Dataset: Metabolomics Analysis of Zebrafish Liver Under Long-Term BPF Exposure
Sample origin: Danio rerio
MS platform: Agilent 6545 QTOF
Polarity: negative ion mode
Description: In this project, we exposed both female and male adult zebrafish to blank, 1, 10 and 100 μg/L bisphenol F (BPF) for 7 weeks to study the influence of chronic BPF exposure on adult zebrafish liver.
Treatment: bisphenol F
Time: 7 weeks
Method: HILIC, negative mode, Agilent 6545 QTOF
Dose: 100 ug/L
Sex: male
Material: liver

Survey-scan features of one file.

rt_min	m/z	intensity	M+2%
7.19	558.1	6.7e2	-
7.21	171.0	7.3e2	-
7.22	145.0	4.5e3	-
7.22	101.0	1.1e3	-
7.22	189.1	3.5e2	-
7.26	91.0	1.9e3	-
7.29	551.1	3.4e2	-
7.32	606.1	4.2e3	-
7.34	190.0	1.1e3	-
7.34	172.0	7.3e2	-
7.36	210.0	1.2e3	-
7.37	347.0	3.0e3	-
7.41	426.0	2.5e3	-
7.41	341.1	1.3e3	-
7.41	229.0	3.5e2	-
7.44	503.2	2.4e3	-
7.45	161.0	1.0e3	-
7.47	333.1	8.9e2	-
7.47	399.0	7.0e2	-
7.49	601.1	5.2e2	-
7.52	194.9	5.2e2	-
7.55	97.0	3.5e3	-
7.55	79.0	1.1e3	-
7.59	89.0	6.0e2	-
7.60	133.0	5.3e4	2
7.60	115.0	2.8e3	-
7.60	153.0	9.6e2	-
7.62	207.0	5.5e2	-
7.64	71.0	4.3e2	-
7.65	259.0	7.8e2	-
7.69	237.0	4.7e2	-
7.74	96.0	3.5e2	-
7.79	289.0	6.1e2	-
7.82	565.1	2.3e3	-
7.82	221.1	5.0e2	-
7.85	293.2	3.7e2	-
7.90	665.2	2.1e3	-
7.94	91.0	1.8e3	-
7.94	173.0	1.1e3	-
7.94	362.1	4.9e2	-
7.97	169.0	6.7e3	-
7.97	115.1	4.2e2	-
8.02	163.0	7.3e2	-
8.04	185.0	1.6e3	-
8.04	149.0	6.4e2	-
8.04	283.3	4.7e2	-
8.05	259.0	1.8e3	-
8.05	143.1	3.4e2	-
8.07	263.0	4.3e2	-
8.08	506.0	2.5e3	-
8.08	357.0	7.7e2	-
8.12	91.0	1.7e3	-
8.13	270.9	1.7e3	-
8.13	139.0	8.6e2	-
8.17	252.9	9.9e2	-
8.18	196.9	1.0e3	-
8.20	283.0	5.7e2	-
8.23	174.9	2.1e3	-
8.23	80.0	8.2e2	-
8.25	97.0	4.0e4	-
8.25	194.9	2.2e4	8
8.25	99.0	1.3e3	-
8.27	91.0	1.6e3	-
8.28	216.9	4.1e2	-
8.30	264.9	2.7e3	-
8.30	176.9	5.2e2	-
8.33	167.0	3.0e3	-
8.33	744.1	4.6e2	-
8.35	89.0	2.7e3	-
8.35	79.0	1.3e3	-
8.35	245.0	7.9e2	-
8.35	371.5	5.1e2	-
8.43	194.9	1.8e3	-
8.47	91.0	1.9e3	-
8.48	154.9	3.9e2	-
8.50	189.0	2.5e3	-
8.52	116.9	1.4e3	-
8.55	175.0	4.6e2	-
8.55	293.2	3.6e2	-
8.57	611.1	6.3e2	-
8.63	81.0	3.3e2	-
8.65	119.0	2.0e3	-
8.67	173.0	2.0e3	-
8.70	166.1	3.4e2	-
8.76	77.0	4.6e2	-
8.76	96.0	4.3e2	-
8.96	188.9	4.3e2	-
9.01	84.0	4.6e3	-
9.01	579.0	4.7e2	-
9.03	145.0	1.3e3	-
9.05	101.0	5.7e3	-
9.05	157.1	3.5e2	-
9.11	91.0	1.7e3	-
9.18	117.0	1.2e4	-
9.18	73.0	3.4e3	-
9.20	161.0	3.5e3	-
9.20	198.9	7.9e2	-
9.20	154.9	5.1e2	-
9.20	220.9	3.8e2	-
9.23	138.9	1.5e3	-
9.23	182.9	1.3e3	-
9.26	204.9	6.8e2	-
9.26	85.0	4.1e2	-
9.28	123.0	2.0e3	-
9.28	167.0	1.1e3	-
9.30	101.0	1.0e4	-
9.31	145.0	1.8e3	-
9.33	188.9	5.0e2	-
9.39	145.1	3.5e2	-
9.49	173.1	7.1e2	-
9.51	320.1	4.6e2	-
9.51	283.3	3.9e2	-
9.66	91.0	1.8e3	-
9.73	194.9	5.8e2	-
9.94	173.0	1.3e3	-
10.07	293.2	3.7e2	-
10.19	104.0	9.6e2	-
10.19	238.9	3.6e2	-
10.27	77.0	4.6e2	-
10.42	96.0	3.6e2	-
10.90	133.0	4.2e2	-
11.02	133.0	3.7e2	-
11.52	77.0	3.5e2	-
11.96	191.0	1.2e3	-
12.08	77.0	3.5e2	-
12.33	89.0	4.3e2	-
12.98	283.3	3.7e2	-
13.06	234.9	3.3e2	-
13.69	89.0	3.5e2	-
13.85	234.9	3.7e2	-
13.87	175.0	6.3e3	-
13.87	97.0	1.1e3	-
13.94	156.9	9.5e2	-
15.96	293.2	3.8e2	-
16.01	337.9	3.8e3	-
16.01	560.9	1.8e3	-
16.03	249.0	5.5e4	-
16.08	119.0	4.0e4	-
16.33	246.0	3.3e2	-
16.36	119.0	1.7e4	-
16.48	119.0	1.6e4	-
16.48	325.0	3.6e2	-
16.54	183.0	3.6e2	-
16.71	85.0	3.8e2	-
16.79	95.0	3.7e2	-
16.83	119.0	1.5e4	-
16.93	491.0	3.4e2	-
17.13	246.0	3.8e2	-
17.16	196.0	3.8e2	-
17.18	119.0	1.4e4	-
17.28	85.0	3.4e2	-
17.31	119.0	1.4e4	-
17.86	119.0	1.3e4	-
17.93	196.0	4.1e2	-
17.96	119.0	1.4e4	-
18.15	85.0	4.2e2	-
18.20	119.0	1.3e4	-
18.48	119.0	1.3e4	-
18.58	95.0	3.9e2	-
18.65	196.0	3.4e2	-
18.70	119.0	1.3e4	-
18.88	119.0	1.3e4	-
18.90	196.0	3.4e2	-
19.18	95.0	3.6e2	-
19.21	196.0	3.3e2	-
19.25	491.0	4.1e2	-
19.26	129.0	3.3e2	-
19.36	325.0	3.3e2	-
19.40	119.0	1.3e4	-
19.58	119.0	1.3e4	-
19.90	196.0	3.7e2	-
20.03	119.0	1.2e4	-
20.18	95.0	3.6e2	-
20.35	196.0	3.4e2	-
20.48	246.0	3.5e2	-
20.50	119.0	1.3e4	-
20.50	85.0	3.3e2	-
20.92	119.0	1.3e4	-
20.98	491.0	3.7e2	-
21.05	119.0	1.4e4	-
21.25	325.0	3.3e2	-
21.28	129.0	3.6e2	-
21.37	95.0	3.4e2	-
21.45	119.0	1.3e4	-
21.75	119.0	1.2e4	-
21.82	196.0	3.3e2	-
21.88	119.0	1.3e4	-
22.00	95.0	4.1e2	-
22.10	119.0	1.3e4	-
22.27	119.0	1.3e4	-
22.32	119.0	1.3e4	-
22.33	491.0	3.6e2	-
22.48	129.0	3.6e2	-
22.58	119.0	1.3e4	-
22.88	119.0	1.2e4	-
22.95	246.0	3.6e2	-
23.08	119.0	1.3e4	-
23.15	85.0	4.3e2	-
23.40	119.0	1.2e4	-
23.50	95.0	3.5e2	-
